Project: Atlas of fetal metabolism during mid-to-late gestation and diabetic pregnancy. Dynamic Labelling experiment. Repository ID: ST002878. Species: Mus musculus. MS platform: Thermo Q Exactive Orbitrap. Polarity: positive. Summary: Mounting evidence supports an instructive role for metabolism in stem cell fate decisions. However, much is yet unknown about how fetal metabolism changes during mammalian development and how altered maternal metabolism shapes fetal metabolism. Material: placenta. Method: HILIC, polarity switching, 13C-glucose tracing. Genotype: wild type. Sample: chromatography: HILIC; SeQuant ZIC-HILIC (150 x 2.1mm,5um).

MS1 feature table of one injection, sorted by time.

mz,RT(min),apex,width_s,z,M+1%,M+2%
324.0908,3.63,2.1e4,26,-,-,-
212.0808,3.63,1.7e4,13,-,-,-
258.0734,3.63,1.7e4,29,-,-,-
182.0479,3.63,1.2e4,54,-,-,-
204.1227,3.63,9.5e3,23,-,-,-
197.1281,3.63,8.0e3,54,-,-,-
300.9274,3.63,7.8e3,84,-,-,-
323.0946,3.63,7.4e3,16,-,-,-
203.0911,3.63,7.1e3,29,-,-,-
181.0638,3.63,6.4e3,23,-,-,-
200.0553,3.63,6.0e3,16,-,-,-
95.0859,3.68,1.1e5,29,-,-,-
90.0554,3.68,7.9e4,29,-,-,-
182.0559,3.68,5.9e4,23,1,9,-
139.0500,3.68,5.2e4,19,-,-,-
112.1083,3.68,4.6e4,54,-,-,-
162.9976,3.68,3.0e4,16,-,-,-
245.0262,3.68,2.2e4,16,-,-,-
175.1076,3.68,2.1e4,23,-,-,-
245.0949,3.68,2.0e4,29,-,-,-
302.1590,3.68,1.9e4,36,-,-,-
258.1080,3.68,1.8e4,19,-,-,-
271.0919,3.68,9.9e3,22,-,-,-
275.1676,3.68,6.6e3,26,-,-,-
297.1590,3.68,6.2e3,55,-,-,-
300.2891,3.74,9.2e4,13,-,-,-
126.0662,3.74,4.0e4,23,-,-,-
302.3046,3.74,3.8e4,16,-,-,-
245.1491,3.74,3.7e4,58,-,-,-
171.0762,3.74,3.5e4,25,-,-,-
192.1016,3.74,2.6e4,29,-,-,-
234.9821,3.74,1.3e4,13,-,-,-
137.0588,3.74,1.2e4,13,-,-,-
186.0758,3.74,1.1e4,48,-,-,-
244.1110,3.74,1.0e4,22,-,-,-
143.1177,3.74,7.3e3,48,-,-,-
186.1852,3.74,5.6e3,16,-,-,-
388.1955,3.74,5.4e3,48,-,-,-
141.0654,3.79,8.3e4,13,-,-,-
115.0867,3.79,3.5e4,13,-,-,-
192.0864,3.79,3.3e4,22,-,-,-
258.1694,3.79,2.8e4,13,-,-,-
174.0759,3.79,1.5e4,103,-,-,-
214.0685,3.79,1.5e4,16,-,-,-
423.0828,3.79,1.4e4,13,-,-,-
195.0967,3.79,1.1e4,16,-,-,-
206.1021,3.79,9.4e3,19,-,-,-
245.0584,3.79,9.0e3,13,-,-,-
232.1174,3.79,7.1e3,22,-,-,-
226.0682,3.79,6.1e3,23,-,-,-
227.0907,3.79,4.9e3,29,-,-,-
137.0456,3.84,1.2e5,13,-,-,-
146.1174,3.84,4.6e4,22,-,-,-
152.0565,3.84,3.3e4,26,-,-,-
146.0810,3.84,2.6e4,29,-,-,-
215.1387,3.84,2.4e4,16,-,-,-
211.9961,3.84,2.2e4,19,-,-,-
126.0219,3.84,2.0e4,19,-,-,-
329.0044,3.84,1.1e4,116,-,-,-
255.1446,3.90,4.7e4,35,1,15,-
230.1381,3.90,3.6e4,32,-,-,-
192.0686,3.90,3.1e4,16,-,-,-
188.0374,3.90,2.9e4,22,-,-,-
325.1533,3.90,2.8e4,16,-,-,-
215.0480,3.90,2.7e4,22,-,-,-
200.0914,3.90,1.7e4,35,-,-,-
328.1383,3.90,1.6e4,32,-,-,-
218.1493,3.90,1.4e4,16,-,-,-
156.0654,3.90,1.2e4,35,-,-,-
136.0480,3.90,1.2e4,12,-,-,-
190.0141,3.90,1.2e4,13,-,-,-
278.1162,3.90,1.0e4,38,-,-,-
252.1437,3.90,7.0e3,67,-,-,-
94.0655,3.90,6.5e3,71,-,-,-
181.0525,3.95,3.8e4,19,-,-,-
115.0633,3.95,3.6e4,19,-,-,-
214.0639,3.95,2.6e4,22,-,-,-
159.0650,3.95,1.9e4,29,-,-,-
158.1050,3.95,1.7e4,16,-,-,-
113.1187,3.95,1.2e4,48,-,-,-
72.0450,3.95,1.1e4,22,-,-,-
170.0923,3.95,1.1e4,12,-,-,-
174.1123,3.95,1.1e4,77,-,-,-
290.1783,3.95,9.9e3,19,-,-,-
262.1433,3.95,9.6e3,41,-,-,-
167.0693,3.95,9.4e3,22,-,-,-
169.1221,3.95,8.7e3,106,-,-,-
168.1127,3.95,6.7e3,22,-,-,-
131.0490,4.00,9.1e4,9,-,-,-
138.0547,4.00,8.6e4,16,-,-,-
144.0654,4.00,5.9e4,38,-,-,-
159.1146,4.00,4.7e4,22,-,-,-
120.0759,4.00,4.5e4,13,-,-,-
111.0555,4.00,3.2e4,116,-,-,-
255.1336,4.00,2.7e4,22,-,-,-
237.0864,4.00,2.6e4,16,-,-,-
212.0746,4.00,1.9e4,22,-,-,-
163.0420,4.00,1.8e4,19,-,-,-
248.0635,4.00,1.6e4,19,-,-,-
115.1231,4.00,1.5e4,83,-,-,-
117.1023,4.00,1.2e4,103,-,-,-
193.1584,4.00,1.1e4,35,-,-,-
354.2096,4.00,1.0e4,45,-,-,-
141.0687,4.00,9.0e3,22,-,-,-
124.0505,4.00,7.8e3,45,-,-,-
168.1017,4.00,6.6e3,32,-,-,-
172.1692,4.00,6.5e3,22,-,-,-
210.0499,4.05,1.1e5,19,1,13,-
229.1542,4.05,9.1e4,22,1,12,-
190.0859,4.05,7.2e4,19,-,-,-
212.1054,4.05,6.8e4,100,-,-,-
158.1228,4.05,5.4e4,28,-,-,-
167.0832,4.05,3.8e4,16,-,-,-
158.1086,4.05,3.4e4,22,-,-,-
631.8023,4.05,2.8e4,13,-,-,-
116.0618,4.05,2.0e4,25,-,-,-
548.2948,4.05,1.9e4,19,-,-,-
132.0525,4.05,1.8e4,16,-,-,-
208.1176,4.05,1.8e4,19,-,-,-
437.1686,4.05,1.8e4,13,-,-,-
199.1692,4.05,1.7e4,132,-,-,-
208.0634,4.05,1.5e4,22,-,-,-
404.2173,4.05,1.3e4,16,-,-,-
119.0729,4.05,1.2e4,16,-,-,-
227.1387,4.05,1.2e4,35,-,-,-
180.0324,4.05,1.1e4,19,-,-,-
168.0652,4.05,1.0e4,35,-,-,-
218.1018,4.05,8.3e3,97,-,-,-
105.0701,4.05,7.8e3,22,-,-,-
126.0550,4.05,7.6e3,83,-,-,-
171.1017,4.05,7.0e3,32,-,-,-
326.1450,4.05,6.5e3,13,-,-,-
95.0607,4.11,1.1e5,61,-,-,-
298.1138,4.11,7.3e4,19,-,-,-
289.1751,4.11,5.3e4,28,-,-,-
107.0494,4.11,4.4e4,19,-,-,-
121.0781,4.11,3.1e4,16,-,-,-
115.0584,4.11,2.8e4,22,-,-,-
113.1093,4.11,2.2e4,25,-,-,-
361.1382,4.11,2.1e4,35,-,-,-
244.0632,4.11,2.0e4,19,-,-,-
195.0876,4.11,1.6e4,97,-,-,-
144.0806,4.11,1.6e4,22,-,-,-
102.0467,4.11,1.5e4,13,-,-,-
212.1116,4.11,1.4e4,29,-,-,-
413.1223,4.11,1.3e4,25,-,-,-
272.2576,4.11,1.2e4,16,-,-,-
189.0729,4.11,1.2e4,19,-,-,-
269.0736,4.11,1.2e4,16,-,-,-
148.0755,4.11,1.2e4,16,-,-,-
121.0648,4.11,1.1e4,25,-,-,-
334.1123,4.11,9.1e3,16,-,-,-
239.1481,4.11,8.5e3,100,-,-,-
240.1224,4.11,8.4e3,87,-,-,-
144.1381,4.11,7.5e3,67,-,-,-
136.0869,4.11,6.5e3,25,-,-,-
154.0498,4.11,6.5e3,29,-,-,-
294.1538,4.16,6.3e4,25,1,26,16
246.1443,4.16,4.9e4,32,-,-,-
300.1740,4.16,2.6e4,25,-,-,-
265.1389,4.16,2.6e4,23,-,-,-
316.1360,4.16,1.9e4,25,-,-,-
288.1434,4.16,1.2e4,32,-,-,-
196.0800,4.16,8.2e3,22,-,-,-
100.0396,4.16,8.2e3,103,-,-,-
138.0426,4.21,1.2e5,10,-,-,-
302.1239,4.21,5.2e4,12,-,-,-
180.1016,4.21,1.9e4,29,-,-,-
374.1047,4.21,1.6e4,19,-,-,-
246.1331,4.21,1.6e4,25,-,-,-
210.1123,4.21,1.2e4,26,-,-,-
148.0602,4.21,1.2e4,16,-,-,-
101.0600,4.21,8.0e3,83,-,-,-
129.1024,4.27,3.6e4,13,-,-,-
228.1338,4.27,1.3e4,19,-,-,-
257.0862,4.27,1.0e4,12,-,-,-
401.2466,4.27,8.6e3,119,-,-,-
119.0353,4.32,5.0e4,10,-,-,-
330.0590,4.32,4.1e4,16,-,-,-
206.1020,4.32,3.6e4,26,-,-,-
110.0351,4.32,3.5e4,16,-,-,-
240.1085,4.32,3.4e4,23,-,-,-
362.0848,4.32,2.3e4,16,-,-,-
187.1075,4.32,2.0e4,48,-,-,-
150.0265,4.32,1.8e4,142,-,-,-
80.0211,4.32,1.1e4,132,-,-,-
295.0655,4.37,7.4e4,13,-,-,-
144.1190,4.37,3.0e4,16,-,-,-
148.0967,4.37,2.8e4,20,-,-,-
405.1986,4.37,2.5e4,29,-,-,-
320.2059,4.37,2.1e4,26,-,-,-
144.1263,4.37,1.6e4,13,-,-,-
101.0171,4.37,1.6e4,13,-,-,-
175.0014,4.43,9.9e4,16,-,-,-
256.0962,4.43,5.0e4,20,-,-,-
84.0808,4.43,4.0e4,20,-,-,-
287.1958,4.43,2.7e4,13,-,-,-
102.0665,4.43,2.7e4,13,-,-,-
601.3330,4.43,1.4e4,19,-,-,-
239.1018,4.43,1.0e4,16,-,-,-
